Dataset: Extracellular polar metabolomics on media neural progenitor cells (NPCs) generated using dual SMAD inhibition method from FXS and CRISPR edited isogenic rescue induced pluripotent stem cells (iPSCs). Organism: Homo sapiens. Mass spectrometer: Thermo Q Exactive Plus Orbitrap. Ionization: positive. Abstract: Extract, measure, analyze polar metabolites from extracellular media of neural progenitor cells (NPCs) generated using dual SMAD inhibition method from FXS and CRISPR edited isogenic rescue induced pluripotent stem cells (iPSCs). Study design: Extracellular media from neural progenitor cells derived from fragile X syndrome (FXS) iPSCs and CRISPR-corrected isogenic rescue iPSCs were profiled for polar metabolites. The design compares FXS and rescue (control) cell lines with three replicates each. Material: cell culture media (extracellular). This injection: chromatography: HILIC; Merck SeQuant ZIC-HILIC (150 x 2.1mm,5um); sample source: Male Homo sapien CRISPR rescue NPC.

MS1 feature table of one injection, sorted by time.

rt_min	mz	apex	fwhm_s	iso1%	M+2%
5.32	184.144	9.1e4	19	-	-
5.32	225.123	8.4e4	21	-	-
5.32	358.207	7.7e4	11	-	-
5.32	186.112	7.2e4	14	-	-
5.35	173.128	3.9e5	13	-	-
5.35	312.110	2.3e5	9	-	-
5.35	210.196	1.7e5	44	-	-
5.35	140.068	1.6e5	13	-	-
5.35	279.158	1.3e5	6	-	-
5.35	203.102	9.5e4	19	-	-
5.35	167.101	7.9e4	23	-	-
5.37	302.114	2.3e5	9	-	-
5.37	154.053	1.7e5	103	-	-
5.42	239.056	4.0e5	7	-	-
5.51	70.065	4.1e5	8	-	-
5.53	81.976	3.5e5	13	-	-
5.56	719.299	4.0e5	17	-	-
5.56	79.589	3.6e5	10	-	-
5.58	237.319	4.5e5	18	-	-
5.63	105.933	4.5e5	11	-	-
5.63	74.060	4.0e5	17	-	-
5.63	130.050	3.1e5	14	-	-
5.72	389.159	3.9e5	13	-	-
5.74	406.167	2.4e5	27	-	-
5.77	390.152	3.7e5	7	-	-
5.79	166.086	2.8e5	51	-	-
5.81	283.095	3.5e5	11	-	-
5.84	451.196	3.6e5	13	-	-
5.84	135.027	3.5e5	10	-	-
5.84	144.081	3.2e5	11	-	-
5.84	607.238	2.8e5	10	-	-
5.84	132.081	2.0e5	9	-	-
5.84	105.045	1.8e5	19	-	-
5.86	734.275	3.3e5	10	-	-
5.86	342.169	3.2e5	16	-	-
5.86	409.211	2.4e5	13	-	-
5.86	88.022	2.2e5	10	-	-
5.86	372.318	1.8e5	16	-	-
5.86	362.175	1.3e5	13	-	-
5.89	369.216	3.3e5	17	-	-
5.89	159.092	2.9e5	16	-	-
5.89	302.114	2.3e5	21	-	-
5.89	118.065	1.9e5	17	-	-
5.89	81.920	1.9e5	9	-	-
5.89	354.078	1.9e5	14	-	-
5.91	157.133	3.5e5	103	-	-
5.91	615.226	2.5e5	7	-	-
5.91	396.227	2.3e5	13	-	-
5.91	537.142	2.2e5	13	-	-
5.91	506.202	2.2e5	20	-	-
5.91	118.082	1.5e5	6	-	-
5.91	236.082	1.5e5	16	-	-
5.91	352.164	1.4e5	4	-	-
5.91	131.081	1.0e5	7	-	-
5.93	108.978	1.8e5	13	-	-
5.93	299.174	1.7e5	11	-	-
5.93	222.112	1.4e5	27	-	-
5.93	223.107	7.7e4	33	-	-
5.93	146.129	6.2e4	20	-	-
5.96	710.273	3.3e5	11	43	-
5.96	382.211	3.0e5	14	-	-
5.96	759.266	2.9e5	11	-	-
5.96	374.160	2.8e5	17	-	-
5.96	521.169	2.5e5	16	-	-
5.96	90.055	1.1e5	50	-	-
5.96	726.239	7.3e4	7	-	-
5.96	117.139	6.8e4	31	-	-
5.98	315.017	3.4e5	21	-	-
5.98	126.074	2.3e5	49	-	-
5.98	775.237	2.1e5	10	-	-
5.98	179.154	1.1e5	9	-	-
5.98	152.082	1.0e5	50	-	-
5.98	121.040	9.9e4	10	-	-
5.98	409.183	9.8e4	24	-	-
5.98	200.139	8.6e4	21	-	-
5.98	164.128	7.2e4	23	-	-
5.98	130.097	6.9e4	10	-	-
5.98	298.154	5.9e4	9	-	-
6.00	116.143	8.9e4	43	-	-
6.00	232.118	7.7e4	16	-	-
6.00	226.107	7.3e4	10	-	-
6.03	472.175	4.1e5	16	-	-
6.03	173.128	2.1e5	54	-	-
6.03	333.168	7.7e4	13	-	-
6.05	146.980	3.5e5	53	-	-
6.05	318.079	1.4e5	21	-	-
6.05	125.082	1.4e5	64	-	-
6.05	244.092	1.3e5	14	-	-
6.05	300.201	9.5e4	91	-	-
6.05	278.247	7.4e4	7	-	-
6.05	215.102	6.7e4	16	-	-
6.05	270.217	6.4e4	10	-	-
6.08	154.053	1.6e5	16	-	-
6.08	209.092	1.3e5	41	-	-
6.08	236.035	9.8e4	23	-	-
6.08	190.050	9.1e4	37	-	-
6.08	302.101	8.1e4	14	-	-
6.08	219.079	7.7e4	7	-	-
6.08	249.144	7.4e4	37	-	-
6.08	453.209	6.7e4	21	-	-
